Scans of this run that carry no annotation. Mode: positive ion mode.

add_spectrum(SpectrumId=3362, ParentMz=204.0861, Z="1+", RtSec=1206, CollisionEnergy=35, MZ=np.array([167.971, 143.931, 113.966, 185.993, 125.929, 137.964, 156.054, 95.864, 144.929, 126.975, 150.050, 187.072, 161.997, 96.889]), ab=np.array([100, 57, 57, 55, 38, 23, 16, 13, 12, 7, 6, 5, 4, 4]))

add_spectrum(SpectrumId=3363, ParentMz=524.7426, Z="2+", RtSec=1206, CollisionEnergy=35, MZ=np.array([476.050, 467.347, 441.461]), ab=np.array([100, 4, 2]))

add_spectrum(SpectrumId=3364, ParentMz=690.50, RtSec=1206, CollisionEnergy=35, MZ=np.array([568.430, 459.061, 365.035, 211.244, 558.046, 474.405, 447.296]), ab=np.array([100, 80, 77, 69, 64, 35, 13]))

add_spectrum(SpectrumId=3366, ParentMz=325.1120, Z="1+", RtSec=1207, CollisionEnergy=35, MZ=np.array([268.161, 269.238, 288.893, 306.983, 270.998, 209.944, 212.058, 258.927, 229.083, 162.935, 246.964, 253.175]), ab=np.array([100, 23, 21, 9, 7, 5, 3, 3, 3, 2, 2, 2]))

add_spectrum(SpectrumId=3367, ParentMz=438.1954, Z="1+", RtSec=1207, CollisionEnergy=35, MZ=np.array([307.061, 132.006, 144.871, 425.828, 391.862, 289.023, 419.457, 402.054, 421.426, 420.347]), ab=np.array([100, 93, 44, 34, 31, 11, 8, 6, 5, 5]))

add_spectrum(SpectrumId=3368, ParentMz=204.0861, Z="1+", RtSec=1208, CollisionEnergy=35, MZ=np.array([167.997, 185.987, 113.960, 143.932, 125.979, 138.004, 156.028, 144.917, 95.988, 187.001, 149.995, 126.998, 96.958, 83.877]), ab=np.array([100, 67, 63, 61, 45, 23, 21, 17, 16, 9, 7, 5, 5, 5]))

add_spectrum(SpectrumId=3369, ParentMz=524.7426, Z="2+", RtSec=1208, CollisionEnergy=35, MZ=np.array([476.031, 467.454, 391.894]), ab=np.array([100, 3, 2]))

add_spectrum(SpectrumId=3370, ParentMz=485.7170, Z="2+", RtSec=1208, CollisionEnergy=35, MZ=np.array([385.070, 476.836, 406.226, 568.300, 395.938, 404.813, 386.635, 467.762, 356.970, 314.082, 388.255, 407.380, 790.267, 569.318]), ab=np.array([100, 72, 54, 48, 38, 33, 32, 25, 22, 18, 15, 15, 12, 11]))

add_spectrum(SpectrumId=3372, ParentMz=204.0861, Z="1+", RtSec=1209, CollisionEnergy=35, MZ=np.array([168.003, 186.042, 113.987, 144.034, 126.004, 137.949, 155.990, 95.894, 126.996, 144.944, 187.132, 163.004, 149.995, 161.990]), ab=np.array([100, 76, 65, 59, 44, 37, 27, 17, 13, 12, 10, 7, 7, 7]))

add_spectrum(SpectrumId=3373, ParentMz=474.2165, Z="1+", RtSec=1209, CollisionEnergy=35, MZ=np.array([325.971, 324.832, 313.007, 457.047, 344.067, 342.753, 295.186, 311.685, 290.101, 425.871, 403.223, 462.033, 439.258, 393.787]), ab=np.array([100, 61, 36, 29, 29, 27, 27, 20, 18, 17, 16, 13, 11, 11]))

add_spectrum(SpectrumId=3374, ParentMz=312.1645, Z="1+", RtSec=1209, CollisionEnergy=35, MZ=np.array([132.062, 293.734, 186.155, 196.983, 184.088, 303.313, 264.105, 285.212, 259.146, 303.923, 291.343, 213.128, 194.084]), ab=np.array([100, 49, 33, 33, 22, 21, 8, 6, 3, 3, 3, 2, 2]))

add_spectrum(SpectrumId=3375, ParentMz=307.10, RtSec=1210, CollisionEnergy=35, MZ=np.array([289.058, 261.113, 271.072, 145.043, 241.126, 242.919, 265.206, 199.211, 180.994, 251.237, 253.180, 278.979, 229.150, 259.119]), ab=np.array([100, 19, 14, 8, 7, 7, 6, 6, 6, 6, 6, 6, 5, 5]))

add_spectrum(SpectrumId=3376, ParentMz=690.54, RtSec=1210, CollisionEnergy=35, MZ=np.array([474.364, 446.381, 654.531, 498.799]), ab=np.array([100, 27, 23, 14]))

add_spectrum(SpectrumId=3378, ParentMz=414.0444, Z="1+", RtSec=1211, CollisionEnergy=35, MZ=np.array([324.004, 396.035, 294.158, 354.050, 384.060, 382.377, 366.167, 377.992]), ab=np.array([100, 34, 18, 9, 6, 6, 4, 2]))

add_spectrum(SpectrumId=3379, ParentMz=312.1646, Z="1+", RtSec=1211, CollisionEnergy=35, MZ=np.array([131.995, 294.282, 196.994, 303.308, 184.010, 186.143, 295.243, 284.047, 222.140, 289.041, 266.218, 181.110, 263.168, 304.062]), ab=np.array([100, 38, 26, 23, 22, 19, 14, 9, 7, 7, 7, 7, 6, 6]))

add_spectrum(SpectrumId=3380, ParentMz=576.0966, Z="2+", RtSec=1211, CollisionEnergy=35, MZ=np.array([396.219, 557.466, 413.973, 558.391, 486.176, 413.149, 456.153, 294.164, 690.667, 323.982, 567.245, 527.621, 539.703, 445.295]), ab=np.array([100, 85, 56, 52, 52, 45, 40, 34, 30, 24, 24, 21, 19, 17]))

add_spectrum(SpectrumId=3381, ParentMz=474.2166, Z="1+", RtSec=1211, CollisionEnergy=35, MZ=np.array([325.935, 324.855, 461.846, 294.263, 342.956, 313.046, 456.192, 457.179, 343.899, 295.033, 462.507, 145.126, 308.292, 181.892]), ab=np.array([100, 81, 55, 42, 41, 38, 37, 28, 22, 19, 17, 15, 13, 9]))

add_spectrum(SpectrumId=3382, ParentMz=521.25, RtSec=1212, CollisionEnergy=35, MZ=np.array([503.276, 416.143, 321.167, 398.173, 303.201, 216.092, 486.283, 485.415, 201.011, 504.357, 468.271, 234.034, 173.064, 288.155]), ab=np.array([100, 39, 34, 18, 11, 11, 7, 6, 6, 5, 5, 5, 3, 2]))

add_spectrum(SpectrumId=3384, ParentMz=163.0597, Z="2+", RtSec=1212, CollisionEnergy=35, MZ=np.array([144.931, 116.971, 134.895, 126.969, 114.816, 144.260, 142.410, 102.777, 96.925]), ab=np.array([100, 74, 24, 13, 7, 6, 5, 4, 3]))

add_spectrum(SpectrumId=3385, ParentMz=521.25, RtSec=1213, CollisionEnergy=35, MZ=np.array([503.304, 321.163, 416.118, 398.200, 303.206, 216.061, 234.096, 504.244, 485.320, 201.023, 486.308, 468.405, 381.326, 173.116]), ab=np.array([100, 41, 40, 25, 20, 13, 9, 7, 7, 6, 5, 5, 3, 2]))

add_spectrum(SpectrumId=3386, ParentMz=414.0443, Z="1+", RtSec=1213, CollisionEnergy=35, MZ=np.array([324.062, 396.022, 294.090, 395.306, 404.783, 366.001, 377.823, 367.284, 405.497, 353.957, 371.772, 239.021, 347.810, 286.342]), ab=np.array([100, 54, 17, 17, 12, 10, 9, 8, 6, 4, 4, 4, 3, 3]))

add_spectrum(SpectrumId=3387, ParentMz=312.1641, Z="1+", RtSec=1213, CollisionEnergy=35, MZ=np.array([132.059, 293.968, 302.898, 197.080, 277.235, 303.671, 184.062, 276.103, 295.108, 186.091, 213.262, 253.052, 241.010, 285.082]), ab=np.array([100, 90, 48, 24, 23, 18, 17, 15, 13, 12, 11, 10, 10, 10]))

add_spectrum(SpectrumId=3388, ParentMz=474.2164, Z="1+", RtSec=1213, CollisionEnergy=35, MZ=np.array([325.922, 343.846, 457.326, 325.002, 312.797, 408.832, 303.164, 415.338, 294.809, 386.308, 437.528, 217.159, 397.389, 307.186]), ab=np.array([100, 81, 62, 60, 52, 42, 11, 11, 9, 9, 9, 8, 8, 7]))

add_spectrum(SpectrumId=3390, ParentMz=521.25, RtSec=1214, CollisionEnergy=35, MZ=np.array([503.291, 416.101, 321.117, 398.154, 303.192, 216.128, 233.988, 200.994, 485.373, 486.332, 504.157, 304.239, 173.062, 287.798]), ab=np.array([100, 37, 36, 23, 16, 15, 10, 9, 7, 7, 7, 5, 3, 3]))

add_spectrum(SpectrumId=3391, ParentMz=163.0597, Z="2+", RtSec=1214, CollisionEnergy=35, MZ=np.array([144.856, 116.867, 134.840, 126.943, 114.902, 96.920, 98.944, 102.644, 84.847, 106.957]), ab=np.array([100, 71, 30, 9, 8, 6, 4, 4, 3, 2]))

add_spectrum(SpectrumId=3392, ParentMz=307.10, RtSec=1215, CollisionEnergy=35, MZ=np.array([289.002, 270.987, 144.975, 261.154, 278.847, 253.201, 210.991, 242.884, 241.121, 228.943, 259.124, 126.960, 247.149, 216.968]), ab=np.array([100, 23, 18, 17, 10, 8, 8, 7, 6, 5, 5, 4, 4, 4]))

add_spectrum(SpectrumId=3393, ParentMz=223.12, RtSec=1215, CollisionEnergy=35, MZ=np.array([204.997, 176.910, 186.994, 162.953, 194.953, 159.044, 207.056, 168.946, 181.123, 178.974, 96.948, 193.098, 139.030, 175.134]), ab=np.array([100, 56, 28, 13, 6, 5, 5, 5, 5, 5, 3, 3, 3, 2]))

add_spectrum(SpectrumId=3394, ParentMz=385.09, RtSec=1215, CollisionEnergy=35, MZ=np.array([367.133, 294.972, 349.057, 325.113, 276.908, 366.431, 306.988, 287.182, 336.956, 258.895, 330.865, 264.933, 289.004, 318.797]), ab=np.array([100, 80, 47, 43, 35, 29, 10, 9, 7, 6, 6, 4, 4, 4]))

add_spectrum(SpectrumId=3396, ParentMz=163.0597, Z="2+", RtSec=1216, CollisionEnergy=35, MZ=np.array([144.861, 116.923, 134.772, 126.889, 114.937, 96.847, 102.868, 84.910, 90.917]), ab=np.array([100, 75, 29, 11, 8, 5, 5, 3, 3]))

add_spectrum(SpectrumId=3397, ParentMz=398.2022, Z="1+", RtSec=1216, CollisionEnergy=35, MZ=np.array([380.289, 195.070, 381.270, 194.144, 320.256]), ab=np.array([100, 45, 37, 7, 4]))

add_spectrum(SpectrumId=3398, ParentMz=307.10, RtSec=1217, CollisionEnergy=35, MZ=np.array([289.166, 144.979, 270.955, 261.173, 247.072, 243.049, 241.167, 279.136, 173.212, 183.003, 258.819, 126.983, 228.839, 198.912]), ab=np.array([100, 25, 19, 14, 11, 8, 6, 6, 6, 5, 5, 5, 4, 4]))

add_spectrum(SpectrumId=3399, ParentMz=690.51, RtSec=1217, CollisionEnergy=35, MZ=np.array([528.348, 674.465, 672.058, 673.516, 354.965, 262.295, 558.881, 434.301, 510.233, 512.525, 461.156, 631.557, 608.790, 672.742]), ab=np.array([100, 98, 94, 39, 23, 20, 17, 16, 16, 13, 12, 9, 9, 7]))

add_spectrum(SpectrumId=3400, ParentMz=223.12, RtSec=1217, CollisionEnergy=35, MZ=np.array([204.935, 176.976, 187.074, 162.849, 168.973, 158.893, 194.979, 181.203, 192.894, 214.009, 96.948, 126.944, 148.927, 144.945]), ab=np.array([100, 64, 24, 15, 7, 6, 6, 5, 5, 4, 4, 4, 3, 3]))

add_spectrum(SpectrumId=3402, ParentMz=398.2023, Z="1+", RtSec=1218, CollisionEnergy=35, MZ=np.array([380.258, 381.317, 195.092, 194.164, 320.152, 384.833, 388.713, 167.143, 238.116, 211.885]), ab=np.array([100, 46, 41, 8, 5, 3, 3, 3, 3, 2]))

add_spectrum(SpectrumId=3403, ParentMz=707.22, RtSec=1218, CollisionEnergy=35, MZ=np.array([365.263, 545.355, 584.722, 528.930, 629.197, 304.970, 586.911, 557.449, 560.151, 633.033]), ab=np.array([100, 16, 11, 9, 7, 5, 5, 3, 3, 3]))

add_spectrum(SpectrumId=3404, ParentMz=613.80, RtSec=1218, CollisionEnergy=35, MZ=np.array([443.375, 596.691, 581.200, 594.956, 241.257, 177.210, 542.384, 451.441, 317.126, 434.049]), ab=np.array([100, 53, 53, 46, 21, 19, 16, 16, 10, 8]))

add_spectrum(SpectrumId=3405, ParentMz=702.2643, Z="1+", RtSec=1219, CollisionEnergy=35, MZ=np.array([683.837, 450.089, 519.975, 623.273, 458.354, 533.205, 522.144, 539.811, 420.146]), ab=np.array([100, 50, 45, 42, 34, 26, 20, 20, 13]))

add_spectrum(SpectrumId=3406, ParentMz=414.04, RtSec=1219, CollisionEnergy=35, MZ=np.array([324.052, 396.026, 283.319, 378.089, 384.071, 293.929, 405.017, 388.888, 354.288, 350.181, 301.223, 366.127, 255.145, 282.310]), ab=np.array([100, 58, 19, 16, 12, 12, 10, 8, 7, 5, 5, 4, 4, 4]))

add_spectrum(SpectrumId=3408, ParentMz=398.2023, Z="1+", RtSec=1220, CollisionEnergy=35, MZ=np.array([380.240, 195.112, 381.231, 194.169, 320.120, 167.187, 307.944, 212.125]), ab=np.array([100, 50, 41, 5, 4, 3, 3, 3]))

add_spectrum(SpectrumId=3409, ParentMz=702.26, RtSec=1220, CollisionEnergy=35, MZ=np.array([641.874, 342.916, 647.786, 492.014]), ab=np.array([100, 54, 37, 35]))

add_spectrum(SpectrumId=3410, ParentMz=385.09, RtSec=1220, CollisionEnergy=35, MZ=np.array([367.158, 294.932, 325.123, 348.959, 276.932, 366.330, 306.941, 258.956, 368.126, 300.980, 287.355, 330.809, 337.136, 318.747]), ab=np.array([100, 57, 44, 34, 24, 16, 12, 9, 7, 5, 5, 5, 4, 4]))

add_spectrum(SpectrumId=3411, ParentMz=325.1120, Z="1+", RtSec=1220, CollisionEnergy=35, MZ=np.array([269.139, 289.807, 308.271, 271.954, 270.280, 268.122, 232.982, 163.845, 294.999, 241.856, 290.946, 266.774, 280.174, 281.326]), ab=np.array([100, 84, 59, 33, 21, 19, 18, 17, 14, 10, 9, 8, 7, 5]))

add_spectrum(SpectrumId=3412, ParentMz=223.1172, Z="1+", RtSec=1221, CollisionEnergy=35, MZ=np.array([204.916, 176.987, 186.975, 162.939, 156.195, 194.998, 96.989, 144.967, 156.958, 158.949, 149.097, 179.102, 205.805, 135.164]), ab=np.array([100, 76, 29, 15, 13, 13, 9, 9, 8, 7, 7, 7, 4, 4]))

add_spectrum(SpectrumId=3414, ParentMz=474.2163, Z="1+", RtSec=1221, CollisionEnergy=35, MZ=np.array([324.851, 342.958, 456.322, 311.731, 162.903, 294.074, 442.076, 288.820, 413.956, 455.063, 465.076, 438.277, 448.721, 144.922]), ab=np.array([100, 35, 32, 23, 23, 14, 14, 13, 11, 9, 8, 7, 7, 7]))

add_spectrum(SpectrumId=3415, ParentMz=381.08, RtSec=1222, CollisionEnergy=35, MZ=np.array([363.225, 290.311, 362.238, 369.021, 200.944, 291.168, 219.040, 345.105, 336.369, 299.711, 335.048, 307.222, 374.879, 333.115]), ab=np.array([100, 57, 46, 28, 21, 21, 19, 17, 14, 14, 13, 11, 10, 9]))

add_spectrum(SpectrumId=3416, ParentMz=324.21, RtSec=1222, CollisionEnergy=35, MZ=np.array([268.218, 212.112, 306.110]), ab=np.array([100, 3, 3]))

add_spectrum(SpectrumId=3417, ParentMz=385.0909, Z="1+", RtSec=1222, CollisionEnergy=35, MZ=np.array([366.996, 295.008, 348.993, 325.050, 277.004, 306.897, 287.225, 336.918, 259.034, 368.179, 376.383, 264.858, 330.936, 318.857]), ab=np.array([100, 52, 35, 27, 21, 10, 9, 7, 6, 6, 3, 3, 3, 2]))

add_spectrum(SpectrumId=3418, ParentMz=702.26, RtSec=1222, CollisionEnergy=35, MZ=np.array([676.135, 539.628, 684.233, 674.479, 531.736]), ab=np.array([100, 40, 26, 23, 11]))

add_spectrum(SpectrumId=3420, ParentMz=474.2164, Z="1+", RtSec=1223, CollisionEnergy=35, MZ=np.array([324.809, 343.010, 311.736, 456.355, 162.817, 462.198, 455.536, 464.899, 294.008, 437.945, 393.109, 144.822, 384.212, 271.048]), ab=np.array([100, 51, 46, 41, 36, 32, 27, 24, 21, 11, 7, 7, 7, 6]))

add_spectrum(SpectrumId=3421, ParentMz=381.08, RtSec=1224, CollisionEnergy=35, MZ=np.array([363.219, 195.201, 201.075, 344.231, 345.085, 219.016, 289.084, 292.982, 357.811, 260.934, 347.712, 334.787, 346.154, 263.195]), ab=np.array([100, 19, 18, 17, 15, 15, 11, 9, 9, 8, 8, 8, 7, 7]))

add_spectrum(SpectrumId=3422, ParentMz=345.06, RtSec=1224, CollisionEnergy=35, MZ=np.array([327.021, 335.977, 329.724, 254.973, 267.253, 299.259, 201.057, 317.387, 304.041, 157.026, 295.861, 263.853, 262.960, 221.279]), ab=np.array([100, 38, 18, 17, 15, 13, 12, 10, 9, 9, 9, 8, 8, 7]))

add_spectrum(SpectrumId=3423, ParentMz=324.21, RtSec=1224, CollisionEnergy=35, MZ=np.array([268.203, 305.975, 306.982, 212.191, 287.997]), ab=np.array([100, 9, 3, 3, 2]))

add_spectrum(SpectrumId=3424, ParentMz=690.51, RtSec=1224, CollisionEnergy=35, MZ=np.array([540.048, 547.094, 656.506, 678.219, 421.328, 260.263, 682.011, 438.123, 672.353, 277.114, 600.256, 558.750, 272.815, 673.428]), ab=np.array([100, 98, 97, 87, 60, 56, 50, 42, 40, 38, 19, 18, 17, 15]))

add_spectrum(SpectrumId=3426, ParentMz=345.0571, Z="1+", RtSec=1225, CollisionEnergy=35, MZ=np.array([327.205, 336.354, 338.736, 303.716, 302.109, 208.213, 239.132, 254.132, 273.118, 263.075, 314.358, 165.086, 242.257, 285.225]), ab=np.array([100, 51, 28, 19, 14, 13, 13, 12, 11, 9, 8, 7, 6, 6]))

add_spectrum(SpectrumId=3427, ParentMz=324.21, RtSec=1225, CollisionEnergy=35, MZ=np.array([268.151, 306.128, 307.112, 212.210]), ab=np.array([100, 3, 3, 2]))

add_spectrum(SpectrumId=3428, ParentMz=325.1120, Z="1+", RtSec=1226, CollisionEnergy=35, MZ=np.array([269.174, 308.127, 289.993, 268.246, 259.850, 317.729, 235.951, 272.054, 270.218, 309.337, 289.356, 245.168, 212.092, 254.210]), ab=np.array([100, 64, 59, 33, 20, 13, 12, 12, 11, 11, 9, 7, 7, 5]))

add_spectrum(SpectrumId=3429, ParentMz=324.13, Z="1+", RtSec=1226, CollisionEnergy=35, MZ=np.array([268.124, 306.028, 287.922, 212.121]), ab=np.array([100, 3, 2, 2]))

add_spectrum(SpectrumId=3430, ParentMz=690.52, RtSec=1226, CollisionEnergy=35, MZ=np.array([618.073, 671.968, 493.952, 348.920, 493.200, 227.172, 510.307, 558.473, 654.103, 599.589, 401.344, 626.217, 429.134]), ab=np.array([100, 35, 29, 26, 25, 24, 20, 20, 19, 14, 13, 11, 10]))

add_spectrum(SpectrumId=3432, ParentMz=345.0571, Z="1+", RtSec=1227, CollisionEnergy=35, MZ=np.array([327.121, 335.807, 326.090, 309.167, 255.136, 254.062, 299.278, 273.010, 280.224, 303.084, 271.188, 266.877, 308.065, 301.277]), ab=np.array([100, 65, 43, 30, 16, 16, 15, 14, 13, 12, 11, 9, 8, 8]))

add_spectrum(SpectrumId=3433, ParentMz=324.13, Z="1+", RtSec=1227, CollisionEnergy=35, MZ=np.array([268.183, 212.062]), ab=np.array([100, 3]))

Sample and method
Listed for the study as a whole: food metagenome, blank sample
Instrument: LTQ-FT (Thermo Fisher Scientific)
Sample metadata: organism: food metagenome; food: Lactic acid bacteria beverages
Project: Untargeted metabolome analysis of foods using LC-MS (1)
